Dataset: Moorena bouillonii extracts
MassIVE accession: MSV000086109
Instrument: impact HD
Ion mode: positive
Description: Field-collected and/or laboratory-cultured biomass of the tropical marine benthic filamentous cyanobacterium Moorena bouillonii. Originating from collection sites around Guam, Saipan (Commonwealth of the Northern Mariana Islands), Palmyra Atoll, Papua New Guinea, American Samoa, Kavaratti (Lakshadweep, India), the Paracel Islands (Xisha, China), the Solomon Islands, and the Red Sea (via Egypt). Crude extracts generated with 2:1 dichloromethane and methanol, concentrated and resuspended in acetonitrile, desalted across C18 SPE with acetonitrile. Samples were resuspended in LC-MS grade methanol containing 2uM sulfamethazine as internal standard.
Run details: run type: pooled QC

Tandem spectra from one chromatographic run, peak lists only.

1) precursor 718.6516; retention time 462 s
121.0367 2;
137.0342 1;
154.1011 3;
171.1295 3;
323.1348 2;
349.1891 3;
378.2943 4;
440.2801 1;
557.5272 1;
559.4651 1;
599.5802 4;
600.5727 2;
628.6096 1;
676.6031 1;
677.6038 2;
679.5858 2;
680.4345 6;
681.4471 2;
682.4537 5;
683.4408 3;
685.4667 1;
715.6192 6;
716.4178 5;
716.6281 14;
716.7124 4;
718.6522 100

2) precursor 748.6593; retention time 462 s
121.0406 3;
237.0913 2;
283.2542 3;
311.2953 2;
509.4304 2;
627.6066 5;
628.6125 4;
629.5499 8;
630.5499 3;
706.6246 3;
745.4410 3;
745.5016 12;
745.6796 5;
745.7383 4;
746.5126 4;
746.6818 51;
748.6589 100

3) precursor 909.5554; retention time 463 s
537.2256 21;
538.2280 6;
555.2358 16;
556.2399 7;
581.2150 14;
582.2185 7;
587.2642 12;
588.2679 5;
613.2432 14;
614.2511 7;
626.2644 5;
627.2709 5;
631.2540 100;
632.2570 37;
633.2645 7;
905.5754 7;
906.5824 6;
909.5555 83

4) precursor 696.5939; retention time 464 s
122.0731 1;
193.0651 2;
207.0803 1;
295.1404 1;
311.2860 8;
312.2841 2;
335.1344 1;
394.3350 1;
400.2769 22;
401.2795 5;
403.3399 1;
464.2944 1;
572.5515 2;
660.4879 4;
693.5944 4;
693.6349 7;
694.4515 1;
694.6259 4;
694.7291 2;
696.5918 100

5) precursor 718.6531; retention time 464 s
109.0730 2;
171.1296 2;
181.0627 1;
195.0810 2;
197.0587 2;
349.1935 1;
350.1921 2;
378.2919 2;
599.5737 5;
600.5800 4;
601.5161 2;
628.6243 2;
654.6153 2;
655.6008 2;
656.3735 1;
657.6151 1;
676.6087 3;
680.4380 2;
681.4343 2;
682.4409 3;
683.4310 1;
684.4499 2;
702.4029 2;
715.4783 2;
715.5489 4;
715.6456 5;
716.4395 3;
716.5750 4;
716.6370 15;
718.6501 100

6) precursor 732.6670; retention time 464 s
105.0403 2;
121.0381 3;
122.0711 2;
255.1046 2;
312.1702 2;
414.3657 2;
586.5707 2;
613.5947 8;
614.5837 3;
615.5353 4;
615.5868 3;
641.6132 2;
668.6287 2;
690.6271 2;
692.6325 2;
694.4662 2;
695.4614 2;
729.4763 2;
729.6362 9;
729.7154 2;
730.3286 3;
730.6528 18;
730.7183 6;
732.6666 100

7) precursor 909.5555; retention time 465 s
537.2249 24;
538.2259 8;
555.2365 21;
556.2364 6;
581.2155 14;
582.2162 8;
587.2618 13;
588.2658 6;
613.2435 15;
614.2471 5;
631.2527 100;
632.2566 42;
633.2603 7;
909.5545 77

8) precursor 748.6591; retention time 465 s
569.4901 3;
629.5523 11;
707.5992 3;
745.5107 8;
745.6181 5;
745.6795 6;
746.5101 6;
746.6811 68;
748.6586 100

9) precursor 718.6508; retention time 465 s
123.0151 2;
154.0961 1;
179.0905 2;
183.0438 1;
226.2007 2;
295.1402 2;
349.1869 2;
443.3103 1;
495.2629 2;
599.5786 3;
600.5727 4;
601.5222 2;
654.6248 2;
655.6030 2;
656.6007 2;
676.6082 2;
677.4550 2;
677.6030 2;
680.4467 2;
682.4501 3;
684.4479 5;
715.5485 2;
715.6140 5;
716.4110 2;
716.5024 2;
716.6364 16;
716.7117 3;
718.6524 100

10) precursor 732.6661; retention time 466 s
163.0512 2;
181.0606 2;
237.0907 2;
253.0904 2;
295.1061 2;
295.1405 3;
572.5396 2;
573.4880 3;
613.5873 6;
614.5862 5;
615.5379 4;
616.5360 2;
642.6332 3;
668.6388 3;
669.6395 3;
690.6153 3;
692.5812 2;
694.4458 2;
696.4649 2;
729.6373 10;
729.7258 3;
730.3337 4;
730.6040 9;
730.6539 19;
730.7233 7;
732.6694 100

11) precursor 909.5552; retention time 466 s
537.2236 24;
538.2283 8;
555.2348 18;
556.2372 7;
581.2151 18;
582.2213 6;
587.2620 15;
588.2697 4;
613.2418 16;
614.2432 6;
631.2535 100;
632.2570 36;
633.2570 9;
909.5555 75

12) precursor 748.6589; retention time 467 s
587.4994 4;
628.6086 4;
629.5498 11;
630.5594 3;
706.5697 6;
745.5093 16;
745.6058 5;
745.6625 6;
746.5086 11;
746.6820 61;
748.6569 100

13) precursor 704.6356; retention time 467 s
109.0751 2;
116.0442 2;
153.0295 2;
181.0651 2;
185.0876 3;
211.0751 2;
255.1124 2;
285.1156 2;
299.0491 2;
299.1028 2;
355.0645 4;
585.5558 5;
586.5649 2;
587.5618 3;
614.5990 2;
629.5541 2;
662.5963 5;
663.5884 3;
664.5748 2;
701.6074 6;
702.6215 17;
704.6364 100

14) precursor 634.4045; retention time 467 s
79.9912 4;
105.0397 4;
137.0332 4;
138.0392 4;
165.0735 4;
179.0472 4;
209.0613 3;
210.1327 5;
225.0591 43;
232.1198 7;
239.0745 20;
239.1112 4;
240.0760 5;
336.2249 4;
352.1638 28;
353.1675 6;
366.1827 15;
367.1873 6;
479.2681 26;
480.2708 6;
493.2583 3;
552.2656 3;
619.2875 4;
631.4989 4;
631.5532 6;
632.3836 4;
632.5226 5;
632.6117 22;
634.4049 100

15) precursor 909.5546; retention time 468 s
537.2248 23;
538.2277 8;
555.2348 18;
556.2382 7;
581.2145 14;
582.2191 7;
587.2648 13;
588.2621 6;
613.2433 20;
614.2466 7;
631.2537 100;
632.2559 39;
633.2623 7;
909.5533 89

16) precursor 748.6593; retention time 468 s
105.0412 3;
123.0176 3;
587.5067 5;
627.6047 3;
628.6062 4;
629.5491 8;
629.6100 3;
630.5563 4;
706.6070 5;
745.5101 18;
745.6275 7;
745.7083 5;
746.5068 11;
746.6802 66;
748.6595 100

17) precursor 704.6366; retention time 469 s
105.0414 2;
185.0862 2;
186.0706 4;
193.0640 2;
195.0789 2;
248.1128 3;
255.1085 3;
276.1073 2;
389.1991 3;
408.2469 2;
582.5462 2;
583.5378 2;
585.5544 6;
662.6000 5;
663.5980 3;
701.3954 2;
701.5434 2;
701.6187 6;
702.4068 2;
702.6175 12;
702.6809 6;
704.6361 100

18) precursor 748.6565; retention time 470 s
121.0361 3;
628.6060 3;
629.5540 11;
630.5501 5;
706.5861 3;
745.5056 18;
745.6613 6;
745.7355 3;
746.4473 3;
746.5110 11;
746.6808 64;
748.6567 100

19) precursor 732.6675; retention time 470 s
105.0424 3;
415.1864 2;
573.4858 3;
613.5872 4;
614.5925 4;
615.5366 6;
616.5368 2;
668.6423 2;
671.5825 2;
690.6131 2;
692.5989 2;
694.4410 2;
696.4631 2;
729.5331 2;
729.6240 4;
729.6755 3;
730.3230 2;
730.4548 2;
730.5729 4;
730.6527 19;
732.6674 100

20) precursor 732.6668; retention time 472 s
133.0775 2;
197.0618 2;
209.0617 2;
307.1422 2;
613.5895 6;
614.5974 2;
615.5378 3;
615.5873 2;
642.6346 1;
690.6187 3;
692.5935 3;
694.4586 2;
729.5432 3;
729.6368 6;
730.3263 5;
730.4403 2;
730.4951 2;
730.5334 2;
730.6460 12;
732.6669 100

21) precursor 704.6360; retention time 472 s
123.0139 3;
164.0832 2;
237.0980 1;
253.1203 2;
329.1577 2;
374.2573 2;
375.2086 1;
585.5658 4;
662.5878 2;
663.5869 2;
665.6371 1;
701.5193 3;
701.6035 5;
702.4308 2;
702.6172 13;
702.6840 4;
704.6352 100

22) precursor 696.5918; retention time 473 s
193.0643 1;
206.0968 2;
311.2841 6;
400.2769 35;
401.2816 9;
660.4954 1;
693.6364 3;
694.6259 4;
696.5910 100

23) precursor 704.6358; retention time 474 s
157.0819 2;
193.0626 3;
239.1062 2;
338.1583 2;
369.1826 2;
374.2508 2;
585.5591 5;
586.5582 3;
662.5908 4;
701.5491 4;
701.6030 5;
701.6426 5;
702.6240 12;
704.6370 100

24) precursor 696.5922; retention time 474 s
193.0648 2;
206.0963 1;
311.2845 5;
312.2850 1;
400.2765 29;
401.2801 7;
402.2835 2;
660.4895 1;
693.6393 4;
694.6273 2;
694.7131 1;
696.5917 100

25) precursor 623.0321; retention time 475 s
269.9225 4;
289.9319 5;
331.9445 7;
333.9404 4;
351.9518 5;
393.9638 20;
413.9701 10;
415.9653 8;
455.9852 15;
457.9801 4;
475.9918 21;
477.9865 28;
540.0054 87;
541.0067 12;
553.3196 30;
554.3233 12;
558.0134 27;
559.0174 6;
584.4863 8;
620.4620 8;
621.4630 5;
623.0319 100

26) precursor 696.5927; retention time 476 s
193.0655 1;
206.0957 1;
248.1853 1;
311.2854 4;
400.2767 29;
401.2805 6;
693.6309 4;
694.6290 2;
696.5915 100

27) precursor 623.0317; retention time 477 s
289.9304 4;
331.9431 7;
351.9477 5;
393.9638 16;
413.9726 7;
415.9682 7;
455.9828 12;
457.9777 4;
475.9890 12;
477.9847 24;
540.0038 70;
541.0058 7;
553.3199 38;
554.3235 14;
558.0161 22;
584.4815 3;
620.4642 5;
620.5797 6;
621.4658 4;
623.0320 100

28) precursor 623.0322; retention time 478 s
245.9243 3;
289.9323 5;
291.9269 4;
331.9450 9;
351.9515 9;
353.9486 4;
393.9644 16;
413.9712 10;
415.9679 14;
455.9837 16;
457.9822 4;
475.9918 17;
477.9867 30;
540.0032 80;
541.0031 7;
553.3199 47;
554.3260 16;
558.0154 30;
584.4866 4;
619.5939 4;
620.4589 5;
620.5739 7;
623.0311 100

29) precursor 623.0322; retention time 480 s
125.9658 4;
289.9330 5;
331.9438 9;
351.9524 7;
393.9638 17;
395.9586 4;
413.9704 10;
415.9648 11;
455.9847 12;
457.9785 6;
475.9916 14;
477.9870 28;
540.0031 75;
541.0030 8;
553.3224 23;
554.3256 11;
558.0146 25;
620.4616 4;
620.5793 5;
623.0316 100

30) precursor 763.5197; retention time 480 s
101.0425 100;
102.0465 7;
559.4681 4;
601.5162 5;
643.5641 10;
644.5679 4;
720.5914 6;
760.5162 12;
760.6984 39;
761.5276 5;
761.5926 5;
761.7031 30

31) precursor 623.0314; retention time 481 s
125.9667 4;
289.9310 4;
331.9429 8;
351.9516 6;
353.9468 6;
393.9640 17;
395.9573 4;
413.9724 13;
415.9673 12;
455.9853 11;
457.9828 4;
475.9886 24;
477.9854 29;
540.0038 85;
541.0082 12;
558.0141 23;
620.5672 5;
623.0314 100

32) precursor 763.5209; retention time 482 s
101.0419 100;
102.0455 4;
601.5279 5;
643.5724 6;
644.5710 5;
760.5192 6;
760.6978 32;
761.7054 18

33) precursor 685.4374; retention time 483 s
682.5773 1;
685.4366 100

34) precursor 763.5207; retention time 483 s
101.0418 100;
102.0440 8;
760.5226 5;
760.6985 21;
761.7042 15

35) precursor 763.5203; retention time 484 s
101.0420 100;
102.0453 6;
760.6976 14;
761.7018 12

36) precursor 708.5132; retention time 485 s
276.1102 4;
439.2018 15;
495.2620 100;
496.2683 25;
551.3265 93;
552.3291 34;
553.3278 9;
585.5646 7;
586.5693 4;
607.3895 91;
608.3931 38;
609.3951 9;
663.4540 62;
663.5911 4;
664.4551 30;
665.4654 9;
704.6351 9;
705.4469 4;
705.4877 4;
705.6380 67;
706.6392 55

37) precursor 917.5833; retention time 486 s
551.2643 100;
552.2695 56;
553.2710 14;
607.2540 6;
638.2764 5;
639.2822 44;
640.2841 18;
830.5734 10;
831.5773 5;
917.5844 55

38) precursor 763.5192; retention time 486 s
101.0418 100;
102.0451 7;
643.5706 4;
760.5224 6;
760.6961 22;
761.7054 13

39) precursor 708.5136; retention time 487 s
439.2006 19;
495.2632 79;
496.2660 33;
497.2672 11;
551.3271 97;
552.3307 49;
553.3299 8;
585.5563 9;
586.5656 6;
607.3915 100;
608.3967 37;
609.4025 13;
663.4525 62;
664.4572 28;
665.4679 8;
674.5131 4;
687.4745 6;
704.6282 16;
705.4258 6;
705.6385 76;
706.6409 54

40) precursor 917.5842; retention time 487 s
551.2635 100;
552.2692 52;
553.2719 15;
607.2532 7;
639.2820 44;
640.2850 17;
830.5784 11;
831.5743 7;
915.6077 4;
917.5825 51
